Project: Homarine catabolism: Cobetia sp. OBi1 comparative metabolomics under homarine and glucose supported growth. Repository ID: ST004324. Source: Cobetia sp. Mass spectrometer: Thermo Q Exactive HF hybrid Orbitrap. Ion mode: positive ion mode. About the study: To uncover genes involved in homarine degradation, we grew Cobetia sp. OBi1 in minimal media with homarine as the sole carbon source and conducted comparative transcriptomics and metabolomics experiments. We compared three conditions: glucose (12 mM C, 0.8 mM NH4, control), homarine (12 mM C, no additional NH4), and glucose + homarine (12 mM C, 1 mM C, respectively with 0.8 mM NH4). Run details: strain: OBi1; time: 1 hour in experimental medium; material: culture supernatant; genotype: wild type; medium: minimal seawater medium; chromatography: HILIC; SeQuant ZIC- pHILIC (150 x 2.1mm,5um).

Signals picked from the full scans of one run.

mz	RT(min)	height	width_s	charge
167.093	10.28	2.0e4	23	-
218.045	10.29	9.7e4	38	-
222.951	10.29	4.3e4	63	-
99.092	10.29	1.9e4	10	-
162.076	10.31	4.1e4	15	-
181.061	10.31	2.6e4	12	-
102.128	10.32	7.6e4	91	-
227.090	10.32	3.1e4	9	-
124.042	10.32	2.5e4	39	-
295.026	10.34	3.0e4	39	-
231.077	10.34	2.7e4	50	-
148.112	10.34	2.3e4	22	-
234.040	10.34	2.2e4	30	-
97.065	10.36	1.9e4	37	-
243.207	10.36	1.8e4	9	-
382.131	10.37	1.4e5	236	-
75.101	10.37	1.4e5	6	-
721.508	10.37	1.8e4	9	-
125.071	10.39	9.3e4	249	-
60.058	10.40	1.4e5	12	-
178.071	10.40	2.0e4	9	-
77.039	10.40	2.0e4	51	-
244.061	10.42	3.3e4	17	-
177.087	10.42	2.7e4	22	-
375.938	10.42	2.1e4	31	-
232.913	10.42	2.1e4	44	-
179.056	10.43	5.5e4	22	-
346.198	10.43	4.3e4	11	-
240.104	10.43	3.4e4	9	-
147.056	10.43	2.6e4	71	-
211.170	10.43	2.0e4	6	-
201.087	10.43	1.8e4	8	-
173.129	10.45	4.9e4	38	-
158.071	10.45	3.9e4	29	-
335.978	10.45	2.6e4	74	-
137.071	10.45	2.1e4	21	-
182.166	10.45	1.9e4	8	-
235.051	10.45	1.9e4	19	-
126.103	10.45	1.8e4	27	-
392.961	10.45	1.8e4	10	-
75.101	10.48	1.3e5	13	-
194.045	10.48	8.6e4	21	-
94.042	10.48	6.9e4	30	-
340.268	10.48	2.0e4	11	-
230.917	10.49	4.2e4	63	-
203.140	10.51	1.2e5	15	-
112.072	10.51	9.9e4	13	-
113.085	10.51	2.1e4	18	-
229.073	10.51	1.9e4	65	-
176.103	10.51	1.8e4	10	-
318.301	10.53	1.8e4	11	-
84.058	10.54	5.8e4	35	-
129.078	10.54	2.2e4	64	-
355.369	10.54	2.1e4	35	-
225.087	10.54	2.0e4	11	-
174.088	10.56	1.9e4	20	-
141.066	10.59	6.3e4	16	-
140.057	10.59	4.0e4	135	-
131.082	10.59	3.8e4	29	-
82.053	10.59	2.5e4	80	-
294.207	10.59	2.4e4	30	-
140.038	10.59	2.2e4	14	-
177.114	10.59	1.9e4	9	-
210.998	10.60	4.3e4	13	-
183.041	10.60	2.8e4	12	-
166.014	10.60	2.5e4	9	-
122.548	10.60	2.4e4	23	-
294.973	10.60	2.0e4	23	-
167.107	10.60	2.0e4	13	-
221.017	10.60	2.0e4	31	-
147.080	10.60	1.8e4	8	-
208.935	10.62	9.6e4	90	-
111.081	10.62	2.1e4	9	-
195.088	10.62	2.0e4	13	-
212.056	10.63	4.4e4	12	-
132.066	10.63	4.0e4	19	-
340.349	10.63	2.2e4	34	-
536.167	10.63	2.0e4	14	-
121.029	10.65	2.7e4	140	-
135.077	10.65	2.7e4	30	-
478.866	10.65	2.5e4	51	-
160.023	10.65	1.9e4	19	-
186.953	10.66	1.0e5	112	-
128.071	10.66	2.4e4	49	-
286.249	10.66	2.4e4	66	-
95.079	10.66	2.2e4	16	-
226.211	10.68	1.8e4	8	-
122.061	10.68	1.8e4	7	-
115.095	10.68	1.8e4	59	-
134.101	10.70	7.4e4	14	-
240.104	10.70	2.9e4	11	-
197.097	10.70	2.5e4	19	-
203.016	10.70	2.2e4	12	-
343.055	10.71	1.3e5	15	-
196.061	10.71	3.5e4	16	-
213.074	10.71	2.9e4	32	-
92.071	10.71	2.1e4	8	-
219.048	10.71	2.0e4	4	-
171.051	10.73	6.6e4	15	-
91.042	10.73	3.2e4	17	-
331.173	10.73	3.1e4	17	-
78.956	10.73	2.0e4	42	-
137.038	10.74	4.9e4	14	-
108.056	10.74	2.0e4	7	-
84.045	10.76	9.8e4	7	-
120.056	10.76	3.4e4	16	-
126.078	10.76	2.3e4	6	-
60.058	10.77	1.6e5	18	-
75.101	10.77	1.5e5	137	-
112.062	10.77	1.1e5	18	-
133.061	10.77	6.0e4	16	-
86.097	10.77	2.4e4	12	-
139.988	10.79	1.5e5	30	-
140.037	10.79	2.5e4	9	-
97.065	10.79	2.0e4	6	-
252.145	10.80	7.3e4	103	-
138.103	10.80	2.4e4	86	-
246.243	10.80	2.0e4	44	-
277.054	10.80	1.9e4	60	-
169.059	10.82	6.0e4	12	-
155.043	10.82	2.7e4	20	-
151.087	10.82	2.3e4	40	-
112.040	10.82	1.8e4	4	-
178.123	10.83	3.4e4	141	-
137.071	10.83	2.2e4	29	-
314.147	10.83	2.1e4	18	-
97.052	10.83	1.9e4	12	-
401.888	10.83	1.8e4	19	-
84.045	10.87	1.5e5	11	-
128.107	10.87	1.8e4	13	-
105.045	10.88	5.6e4	169	-
113.046	10.88	2.3e4	51	-
340.268	10.88	1.8e4	19	-
474.998	10.91	4.0e4	14	-
182.045	10.91	2.7e4	19	-
433.031	10.91	2.1e4	7	-
126.103	10.91	2.0e4	22	-
162.009	10.93	2.7e4	11	-
454.018	10.93	2.1e4	14	-
108.056	10.93	1.8e4	7	-
203.053	10.94	4.7e4	28	-
191.111	10.94	2.8e4	37	-
430.037	10.94	2.4e4	9	-
141.114	10.94	1.9e4	49	-
210.029	10.94	1.8e4	9	-
141.047	10.96	1.4e5	16	-
509.011	10.96	9.0e4	11	-
564.144	10.96	3.2e4	6	-
634.967	10.96	2.3e4	13	-
127.062	10.96	2.0e4	9	-
167.093	10.96	1.9e4	8	-
241.004	10.96	1.8e4	108	-
352.059	10.97	1.4e5	14	-
591.156	10.97	8.9e4	11	-
242.223	10.97	3.3e4	31	-
391.012	10.97	3.3e4	10	-
477.206	10.97	2.0e4	26	-
207.124	10.97	1.8e4	11	-
132.077	10.99	7.1e4	16	-
159.113	10.99	3.0e4	38	-
237.051	10.99	2.4e4	18	-
556.990	10.99	2.2e4	11	-
86.097	10.99	2.0e4	26	-
176.092	11.00	5.3e4	13	-
259.033	11.00	4.0e4	19	-
416.052	11.00	3.3e4	12	-
705.104	11.00	3.3e4	12	-
63.064	11.00	3.2e4	37	-
539.002	11.00	2.4e4	14	-
530.993	11.00	2.1e4	5	-
669.133	11.00	1.9e4	14	-
148.112	11.00	1.9e4	28	-
120.066	11.02	1.2e5	20	-
113.071	11.02	9.2e4	26	-
397.020	11.02	8.9e4	16	-
258.111	11.02	3.3e4	13	-
231.145	11.02	3.1e4	13	-
227.821	11.02	2.9e4	50	-
97.085	11.02	2.6e4	40	-
229.073	11.02	2.2e4	25	-
217.130	11.04	6.9e4	20	-
216.096	11.04	2.7e4	111	-
231.077	11.04	2.5e4	23	-
164.137	11.05	2.1e4	22	-
129.066	11.07	1.5e5	15	-
160.074	11.07	5.2e4	11	-
162.076	11.07	2.9e4	18	-
216.114	11.07	2.5e4	22	-
285.168	11.07	2.0e4	30	-
172.153	11.08	2.4e4	56	-
144.102	11.08	2.3e4	51	-
140.038	11.10	3.0e4	44	-
282.031	11.10	2.3e4	154	-
181.011	11.10	2.0e4	39	-
193.159	11.10	1.8e4	24	-
239.064	11.13	1.2e5	13	-
429.017	11.13	2.5e4	24	-
358.202	11.13	1.9e4	14	-
390.965	11.13	1.8e4	10	-
189.087	11.14	4.4e4	12	-
128.954	11.16	1.4e5	49	-
210.040	11.16	1.1e5	13	-
92.071	11.16	2.9e4	19	-
107.050	11.16	2.0e4	20	-
128.107	11.16	1.8e4	12	-
400.036	11.16	1.8e4	7	-
120.056	11.17	2.0e4	5	-
193.095	11.19	2.6e4	20	-
268.093	11.19	2.2e4	10	-
88.040	11.21	3.4e4	24	-
413.988	11.21	1.8e4	24	-
230.140	11.22	2.3e4	122	-
186.186	11.22	2.3e4	122	-
130.062	11.24	1.8e4	48	-
355.935	11.27	1.8e4	7	-
132.102	11.30	1.3e5	16	-
195.123	11.32	2.2e4	35	-
273.254	11.32	2.0e4	16	-
71.050	11.32	2.0e4	17	-
108.056	11.32	1.9e4	7	-
411.990	11.33	3.5e4	197	-
146.093	11.35	1.3e5	15	-
161.129	11.35	3.5e4	142	-
229.073	11.35	2.1e4	9	-
166.050	11.35	2.1e4	9	-
170.043	11.36	5.8e4	9	-
240.104	11.36	2.8e4	12	-
335.979	11.36	2.8e4	51	-
721.508	11.36	2.1e4	9	-
268.061	11.36	2.0e4	9	-
412.890	11.36	1.9e4	20	-
226.038	11.38	9.9e4	13	-
386.160	11.38	8.9e4	12	-
105.075	11.38	7.3e4	96	-
171.077	11.38	5.9e4	13	-
227.034	11.38	4.9e4	12	-
214.007	11.38	3.4e4	15	-
135.077	11.38	2.2e4	78	-
233.039	11.38	2.1e4	13	-
299.044	11.38	1.8e4	36	-
106.087	11.39	1.6e5	57	-
192.025	11.39	1.4e5	13	-
420.333	11.39	3.3e4	131	-
252.084	11.39	2.1e4	10	-
191.111	11.39	1.8e4	9	-
137.071	11.41	2.5e4	19	-
249.016	11.41	2.2e4	10	-
227.820	11.41	1.8e4	28	-
398.041	11.43	4.7e4	17	-
396.395	11.44	6.7e4	526	-
136.062	11.44	2.5e4	55	-
456.884	11.44	2.5e4	71	-
314.147	11.44	2.2e4	47	-
151.087	11.44	1.9e4	67	-
124.076	11.44	1.8e4	33	-
115.965	11.46	2.4e4	25	-
399.892	11.47	2.7e4	43	-
117.103	11.47	1.8e4	41	-
103.051	11.49	7.6e4	12	-
147.056	11.49	1.8e4	17	-
136.076	11.49	1.8e4	31	-
76.040	11.51	1.5e5	15	-
240.104	11.51	2.7e4	6	-
219.098	11.52	2.8e4	22	-
272.970	11.54	1.4e5	322	-
158.082	11.54	5.9e4	17	-
381.080	11.54	5.1e4	18	-
316.189	11.54	3.7e4	40	-
128.071	11.54	2.0e4	42	-
158.166	11.54	1.8e4	22	-
175.108	11.55	1.1e5	15	-
117.066	11.55	8.5e4	16	-
278.904	11.55	5.4e4	114	-
603.205	11.55	3.1e4	22	-
122.027	11.55	2.4e4	100	-
361.154	11.55	2.2e4	20	-
126.078	11.55	1.8e4	32	-
317.046	11.57	2.1e4	55	-
120.056	11.57	2.0e4	58	-
360.151	11.60	1.3e5	19	-
367.992	11.60	4.1e4	12	-
552.872	11.60	3.3e4	51	-
220.082	11.60	2.7e4	10	-
87.045	11.60	2.4e4	20	-
210.040	11.60	2.0e4	8	-
184.181	11.60	2.0e4	13	-
133.064	11.61	1.9e4	70	-
244.264	11.61	1.8e4	27	-
140.038	11.63	2.9e4	38	-
352.910	11.65	4.9e4	33	-
242.064	11.65	3.7e4	11	-
294.973	11.65	3.0e4	49	-
353.907	11.65	1.9e4	28	-
318.939	11.65	1.9e4	42	-
168.029	11.68	6.5e4	15	-
178.009	11.68	2.0e4	7	-
246.243	11.68	1.8e4	25	-
91.030	11.69	1.1e5	78	-
294.952	11.69	4.5e4	82	-
162.076	11.69	3.8e4	13	-
141.114	11.71	1.8e4	9	-
400.888	11.72	9.9e4	75	1
274.932	11.72	3.1e4	46	-
64.017	11.74	1.4e5	160	-
382.877	11.74	3.0e4	76	-
391.961	11.76	9.5e4	111	-
275.929	11.76	2.4e4	28	-
140.959	11.76	2.1e4	53	-
202.964	11.76	1.8e4	27	-
547.916	11.76	1.8e4	36	-
396.917	11.77	1.0e5	78	-
318.080	11.77	4.4e4	91	-
478.866	11.77	3.9e4	47	-
106.053	11.77	3.6e4	68	-
356.881	11.77	3.2e4	78	-
124.076	11.77	1.8e4	41	-
474.894	11.79	7.5e4	65	-
300.977	11.79	3.1e4	51	-
302.103	11.80	2.3e4	139	-
469.939	11.82	5.4e4	97	-
144.102	11.82	2.0e4	55	-
193.095	11.82	2.0e4	30	-
278.996	11.83	3.6e4	65	-
304.900	11.83	1.8e4	7	-
64.017	11.85	1.2e5	118	-
201.033	11.85	8.3e4	13	-
233.056	11.85	2.0e4	12	-
159.077	11.87	6.7e4	16	-
204.033	11.87	2.1e4	14	-
72.082	11.88	1.5e5	14	-
176.103	11.88	1.1e5	13	-
233.077	11.90	2.6e4	10	-
397.399	11.90	2.3e4	9	-
395.920	11.91	2.8e4	24	-
229.068	11.91	2.1e4	8	-
130.062	11.91	2.0e4	43	-
150.103	11.91	1.9e4	52	-
218.937	11.93	3.6e4	58	-
475.894	11.93	2.9e4	42	-
390.965	11.93	2.8e4	108	-
392.961	11.95	2.7e4	62	-
240.104	11.95	2.1e4	7	-
397.916	11.96	2.7e4	62	-
262.140	11.98	6.6e4	13	-
233.125	11.99	2.2e4	17	-
189.005	12.04	5.6e4	14	-
351.014	12.04	2.5e4	10	-
346.067	12.04	2.0e4	8	-
151.098	12.04	2.0e4	84	-
260.056	12.06	1.5e5	10	1
216.995	12.06	1.4e5	11	-
243.060	12.06	5.5e4	12	-
227.082	12.06	5.0e4	11	-
202.033	12.06	4.3e4	11	-
293.031	12.06	2.7e4	12	-
277.054	12.06	2.3e4	26	-
211.170	12.06	1.8e4	39	-
167.023	12.07	1.6e5	11	-
127.026	12.07	1.5e5	11	-
286.096	12.07	9.4e4	27	-
349.018	12.07	5.9e4	10	-
190.057	12.07	4.3e4	11	-
172.025	12.07	4.2e4	10	-
247.129	12.07	2.2e4	11	-
264.008	12.07	1.8e4	11	-
195.013	12.09	6.5e4	11	-
226.048	12.09	4.1e4	10	-
275.135	12.09	4.0e4	11	-
224.015	12.09	2.7e4	12	-
265.042	12.09	2.2e4	11	-
238.977	12.12	2.2e4	13	-
338.057	12.14	1.8e4	11	-
72.082	12.18	1.4e5	7	-
412.890	12.18	2.5e4	105	-
233.113	12.23	4.1e4	23	-
278.904	12.25	4.0e4	16	-
300.977	12.25	1.9e4	17	-
140.959	12.26	2.1e4	13	-
216.096	12.28	2.7e4	55	-
71.061	12.33	1.5e5	8	-
151.087	12.33	2.1e4	90	-
354.051	12.33	2.0e4	85	-
166.050	12.33	1.9e4	56	-
184.181	12.33	1.9e4	33	-
81.045	12.34	1.1e5	401	-
180.087	12.34	3.0e4	16	-
173.069	12.34	1.8e4	12	-
212.056	12.36	2.8e4	9	-
165.071	12.36	2.1e4	33	-
106.087	12.38	1.5e5	23	-
82.053	12.38	1.9e4	29	-
211.042	12.39	3.6e4	16	-
417.126	12.39	3.4e4	16	-
433.134	12.39	2.0e4	7	-
355.369	12.39	1.9e4	31	-
153.077	12.39	1.9e4	13	-
227.820	12.39	1.9e4	64	-
481.121	12.41	3.3e4	15	-
392.117	12.41	3.2e4	13	-
588.234	12.41	3.0e4	9	-
